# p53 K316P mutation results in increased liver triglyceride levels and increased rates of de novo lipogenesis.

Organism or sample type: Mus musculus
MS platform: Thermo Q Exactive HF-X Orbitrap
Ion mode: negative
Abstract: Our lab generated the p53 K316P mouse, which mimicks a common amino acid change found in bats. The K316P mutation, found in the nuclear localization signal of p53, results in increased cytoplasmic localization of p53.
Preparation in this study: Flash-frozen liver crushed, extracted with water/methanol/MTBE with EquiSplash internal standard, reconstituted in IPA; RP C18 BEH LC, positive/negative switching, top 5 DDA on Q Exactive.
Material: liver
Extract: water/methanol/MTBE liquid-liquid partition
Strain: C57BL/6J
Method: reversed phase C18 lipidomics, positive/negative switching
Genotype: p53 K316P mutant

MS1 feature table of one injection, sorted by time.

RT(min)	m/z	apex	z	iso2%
14.55	415.0197	1.3e5	-	-
14.55	417.0164	1.2e5	-	-
14.55	250.9946	1.1e5	-	-
14.55	1421.9478	1.1e5	-	-
14.55	509.0235	1.1e5	-	-
14.55	501.0168	1.1e5	-	-
14.55	280.9845	1.1e5	-	-
14.55	491.0140	1.0e5	-	-
14.55	481.0302	8.0e4	-	-
14.55	335.0135	7.7e4	-	-
14.55	279.0063	7.7e4	-	-
14.55	414.9834	6.4e4	-	-
14.57	1696.2209	5.3e5	-	-
14.57	956.8657	3.8e5	1	-
14.57	1473.9765	2.5e5	-	-
14.57	377.0861	2.0e5	-	-
14.57	1699.2317	1.1e5	-	-
14.57	831.5965	1.1e5	-	-
14.57	471.0077	1.1e5	-	-
14.57	500.0415	1.0e5	-	-
14.57	492.9914	1.0e5	-	-
14.57	469.2846	9.1e4	-	-
14.57	233.0038	8.1e4	-	-
14.57	323.1897	7.9e4	-	-
14.59	1037.9007	8.4e5	1	-
14.59	297.1531	3.6e5	-	-
14.59	1114.9127	1.8e5	-	-
14.59	240.9896	1.4e5	-	-
14.59	302.9874	1.2e5	-	-
14.59	453.0169	1.2e5	-	-
14.59	451.0389	1.2e5	-	-
14.59	442.9948	1.1e5	-	-
14.59	835.5337	1.1e5	-	-
14.59	290.9870	1.0e5	-	-
14.59	244.9845	1.0e5	-	-
14.59	551.0336	9.9e4	-	-
14.59	398.2303	9.0e4	-	-
14.59	651.0276	8.4e4	-	-
14.59	473.0426	7.7e4	-	-
14.59	495.0460	7.5e4	-	-
14.59	352.9844	6.5e4	-	-
14.62	904.8358	8.6e5	1	27
14.62	425.0042	1.4e5	-	-
14.62	259.0175	1.1e5	-	-
14.62	362.9885	9.3e4	-	-
14.62	295.1751	7.4e4	-	-
14.64	455.0137	2.1e5	-	-
14.64	1472.9638	1.7e5	-	-
14.64	1714.2311	1.3e5	-	-
14.64	284.9970	1.2e5	-	-
14.64	601.0304	1.1e5	-	-
14.64	365.0041	1.1e5	-	-
14.64	327.0062	8.6e4	-	-
14.64	220.9842	7.8e4	-	-
14.64	421.2267	7.8e4	-	-
14.66	361.0098	1.1e5	-	-
14.66	498.0990	1.1e5	-	-
14.66	501.0363	1.1e5	-	-
14.66	1719.2486	1.0e5	-	-
14.66	649.0127	9.7e4	-	-
14.66	493.0104	9.5e4	-	-
14.66	429.0165	8.9e4	-	-
14.66	365.0234	8.8e4	-	-
14.68	242.1760	7.0e5	1	-
14.68	897.6037	3.5e5	1	-
14.68	297.2437	1.2e5	-	-
14.68	428.9974	1.2e5	-	-
14.68	533.0429	1.0e5	-	-
14.68	377.0039	9.6e4	-	-
14.68	404.9973	8.8e4	-	-
14.71	929.7833	3.6e5	-	-
14.71	904.7707	2.9e5	-	-
14.71	723.4803	1.9e5	2	-
14.71	302.2070	1.7e5	-	-
14.71	363.0064	1.6e5	-	-
14.71	435.0073	1.2e5	-	-
14.71	500.9983	1.1e5	-	-
14.71	426.9829	1.1e5	-	-
14.71	281.0027	1.1e5	-	-
14.71	717.7498	9.6e4	-	-
14.71	515.0143	9.6e4	-	-
14.71	424.9858	9.4e4	-	-
14.71	232.9842	9.1e4	-	-
14.71	313.0095	9.0e4	-	-
14.71	364.9847	7.0e4	-	-
14.73	218.7271	1.9e5	-	-
14.73	1511.0763	1.7e5	-	-
14.73	1715.2352	1.4e5	-	-
14.73	1199.8233	1.4e5	-	-
14.73	468.9918	1.3e5	-	-
14.73	479.0140	1.3e5	-	-
14.73	577.5937	1.1e5	-	-
14.73	902.6121	1.1e5	-	-
14.73	475.0010	1.1e5	-	-
14.73	398.9880	1.0e5	-	-
14.73	303.0068	9.7e4	-	-
14.73	523.0401	9.2e4	-	-
14.73	515.0521	9.2e4	-	-
14.73	345.0155	8.2e4	-	-
14.73	411.0276	7.9e4	-	-
